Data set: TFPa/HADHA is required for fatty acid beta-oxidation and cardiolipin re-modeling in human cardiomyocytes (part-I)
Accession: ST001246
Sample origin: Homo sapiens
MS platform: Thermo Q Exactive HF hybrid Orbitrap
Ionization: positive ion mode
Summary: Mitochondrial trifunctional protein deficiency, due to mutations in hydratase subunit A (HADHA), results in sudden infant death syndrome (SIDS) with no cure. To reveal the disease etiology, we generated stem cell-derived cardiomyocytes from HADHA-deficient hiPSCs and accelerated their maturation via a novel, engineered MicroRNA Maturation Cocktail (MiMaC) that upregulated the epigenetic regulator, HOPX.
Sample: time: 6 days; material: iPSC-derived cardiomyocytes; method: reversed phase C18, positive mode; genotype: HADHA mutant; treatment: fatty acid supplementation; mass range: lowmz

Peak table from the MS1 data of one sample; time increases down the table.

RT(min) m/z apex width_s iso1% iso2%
11.30 750.558 2.4e5 14 - -
11.30 324.217 1.3e6 24 21 -
11.30 211.194 9.7e5 27 13 -
11.30 323.197 8.2e5 19 - -
11.30 279.145 4.9e5 4 - -
11.30 265.144 4.4e5 27 - -
11.30 892.831 3.9e5 5 55 -
11.30 435.322 3.8e5 19 - -
11.30 917.793 3.7e5 4 51 -
11.30 121.028 3.6e5 12 - -
11.30 353.252 3.5e5 23 - -
11.30 130.165 3.4e5 14 - -
11.30 151.027 3.3e5 23 - -
11.30 1013.851 3.1e5 3 59 -
11.30 239.225 2.5e5 15 - -
11.30 450.358 2.1e5 3 - -
11.31 153.139 2.9e5 36 - -
11.31 214.146 1.9e5 4 - -
11.32 216.923 6.4e5 24 - -
11.32 192.074 1.8e5 4 - -
11.32 196.145 1.6e5 3 - -
11.33 1035.913 2.5e5 7 - -
11.33 130.153 2.5e5 6 - -
11.33 166.098 2.1e5 13 - -
11.34 149.017 2.8e5 7 - -
11.35 226.951 4.4e5 25 - -
11.35 208.891 1.6e5 7 - -
11.35 317.115 5.8e5 18 20 -
11.35 1034.910 3.6e5 6 - -
11.35 436.342 3.1e5 15 - -
11.36 130.162 6.2e5 2 - -
11.36 214.069 2.5e5 6 - -
11.37 217.967 1.8e5 9 - -
11.37 210.315 1.6e5 10 - -
11.38 277.910 1.8e5 13 - -
11.38 198.862 1.8e5 10 - -
11.38 464.373 4.1e5 25 38 -
11.38 368.270 2.9e5 7 - -
11.38 227.206 2.5e5 11 - -
11.38 750.558 2.2e5 3 63 -
11.38 1036.916 1.7e5 2 - -
11.39 914.854 7.5e5 5 69 25
11.39 919.808 5.4e5 5 71 -
11.39 888.838 5.0e5 4 68 24
11.39 893.793 4.3e5 4 58 -
11.39 579.293 4.0e5 12 43 -
11.39 480.396 2.8e5 13 - -
11.39 766.764 2.8e5 4 66 -
11.39 130.153 2.6e5 4 - -
11.39 254.824 2.1e5 6 - -
11.39 429.240 2.0e5 5 - -
11.39 771.720 1.6e5 3 - -
11.40 149.016 2.7e5 2 - -
11.40 256.821 2.5e5 8 - -
11.40 691.418 2.3e5 9 - -
11.40 157.117 1.6e5 3 - -
11.40 338.342 2.2e5 7 - -
11.42 339.236 1.9e5 11 - -
11.42 149.030 2.8e5 3 - -
11.42 206.894 2.3e5 9 - -
11.42 131.156 1.9e5 15 - -
11.43 225.209 6.9e5 25 - -
11.43 130.164 3.3e5 14 - -
11.45 964.838 7.5e5 6 37 -
11.45 953.792 2.4e5 4 65 -
11.45 940.870 1.8e5 4 - -
11.45 941.871 1.8e5 5 - -
11.45 901.762 1.6e5 4 - -
11.45 146.063 1.6e5 8 - -
11.46 927.778 2.6e5 3 63 -
11.46 130.167 1.6e5 7 - -
11.47 885.788 1.8e6 4 59 21
11.47 492.405 1.5e6 50 - -
11.47 976.927 1.4e6 4 73 26
11.47 990.942 9.9e5 3 58 20
11.47 950.911 7.6e5 4 49 26
11.47 1016.958 5.4e5 5 67 28
11.47 964.925 5.0e5 4 68 -
11.47 1028.957 3.4e5 4 85 -
11.47 214.070 2.8e5 7 - -
11.47 962.908 2.2e5 3 68 -
11.47 988.925 2.2e5 4 37 -
11.47 158.154 2.1e5 7 - -
11.47 1042.972 2.0e5 4 96 -
11.47 217.967 1.8e5 4 - -
11.48 963.835 1.0e6 7 - -
11.48 1002.943 8.3e5 5 78 39
11.48 371.241 2.1e5 13 - -
11.48 130.154 2.1e5 5 - -
11.48 214.112 1.7e5 7 - -
11.48 190.050 1.6e5 9 - -
11.48 226.708 1.5e5 4 - -
11.48 214.102 1.1e6 25 - -
11.48 210.314 1.9e5 12 - -
11.49 164.136 3.6e5 47 - -
11.50 304.211 2.3e5 3 - -
11.51 989.851 4.4e5 7 53 -
11.51 130.165 3.5e5 10 - -
11.51 247.167 3.2e5 20 - -
11.51 214.109 2.2e5 4 - -
11.52 863.825 2.6e5 4 - -
11.52 867.777 1.7e5 4 - -
11.53 135.084 5.0e5 4 - -
11.53 889.841 2.4e5 6 - -
11.53 192.074 2.2e5 10 - -
11.53 893.793 1.8e5 3 - -
11.53 256.821 1.6e5 2 - -
11.53 130.161 6.5e5 10 - -
11.53 218.920 2.7e5 3 - -
11.53 214.032 1.9e5 7 - -
11.54 279.177 4.4e5 48 - -
11.54 149.030 2.8e5 6 - -
11.55 1015.865 1.7e5 3 50 -
11.55 432.238 1.7e5 4 - -
11.56 985.898 1.1e6 11 - -
11.56 1011.915 8.1e5 5 41 -
11.56 862.822 4.2e5 5 - -
11.56 888.838 3.6e5 6 - -
11.56 836.806 3.1e5 2 - -
11.56 781.784 2.1e5 3 - -
11.56 1054.974 2.1e5 2 - -
11.56 214.953 2.0e5 4 - -
11.57 213.232 1.9e5 3 - -
11.58 780.782 5.6e5 4 - -
11.58 986.902 5.3e5 6 - -
11.58 193.195 3.8e5 6 - -
11.58 809.793 3.0e5 6 - -
11.58 707.671 1.9e6 5 55 21
11.58 984.895 1.6e6 8 - -
11.58 259.242 1.5e6 5 - -
11.58 1010.911 1.2e6 5 - -
11.58 215.179 1.2e6 5 - -
11.58 367.412 7.5e5 2 - -
11.58 745.626 7.3e5 7 - -
11.58 301.289 6.1e5 5 - -
11.58 371.314 6.0e5 4 - -
11.58 258.230 4.6e5 6 - -
11.58 145.101 2.5e5 6 - -
11.58 207.211 2.2e5 3 - -
11.59 189.164 2.0e6 5 - -
11.59 217.195 9.8e5 6 - -
11.59 360.833 7.4e5 2 - -
11.59 1036.924 4.5e5 4 - -
11.59 738.700 2.6e5 4 - -
11.59 249.258 1.7e5 4 - -
11.60 203.179 1.9e6 5 20 -
11.60 219.211 1.8e6 5 - -
11.60 287.273 1.5e6 5 14 -
11.60 181.176 1.5e6 5 14 -
11.60 370.327 1.5e6 5 - -
11.60 233.226 1.4e6 5 - -
11.60 285.258 1.4e6 4 - -
11.60 181.421 1.3e6 5 - -
11.60 133.101 1.1e6 3 - -
11.60 273.258 8.9e5 5 - -
11.60 387.382 8.2e5 4 - -
11.60 181.427 7.9e5 5 - -
11.60 245.226 7.8e5 5 - -
11.60 299.273 6.9e5 4 - -
11.60 201.164 6.5e5 4 - -
11.60 378.182 6.4e5 3 - -
11.60 751.708 6.4e5 6 - -
11.60 163.148 6.3e5 4 - -
11.60 241.195 6.1e5 3 - -
11.60 176.151 5.5e5 4 - -
11.60 121.101 4.7e5 4 - -
11.60 179.179 4.2e5 5 - -
11.60 165.164 2.2e5 4 - -
11.60 136.120 2.1e5 3 - -
11.61 795.777 5.0e5 7 - -
11.61 216.095 8.5e5 3 - -
11.61 360.828 7.5e5 4 - -
11.61 725.624 6.2e5 6 - -
11.61 737.695 5.7e5 4 - -
11.61 808.789 5.5e5 7 - -
11.61 367.336 4.3e5 3 - -
11.62 149.132 1.9e6 5 - -
11.62 229.195 1.3e6 4 - -
11.62 313.289 1.3e6 4 - -
11.62 247.242 1.2e6 4 - -
11.62 205.195 9.7e5 5 - -
11.62 378.176 8.6e5 4 - -
11.62 271.242 5.7e5 6 - -
11.62 447.347 5.5e5 8 - -
11.62 752.725 5.2e5 6 - -
11.62 592.574 5.2e5 4 - -
11.62 746.629 5.1e5 4 - -
11.62 261.258 5.0e5 3 - -
11.62 260.245 4.6e5 5 - -
11.62 159.117 3.9e5 4 - -
11.62 137.132 2.6e5 3 - -
11.62 235.242 2.2e5 4 - -
11.62 187.148 2.1e5 5 - -
11.62 749.130 2.0e5 4 - -
11.62 231.210 1.9e5 4 - -
11.62 177.164 1.7e5 4 - -
11.62 125.736 1.7e5 4 - -
11.63 369.222 7.1e5 6 - -
11.63 194.117 2.2e5 5 - -
11.64 794.774 6.6e5 6 - -
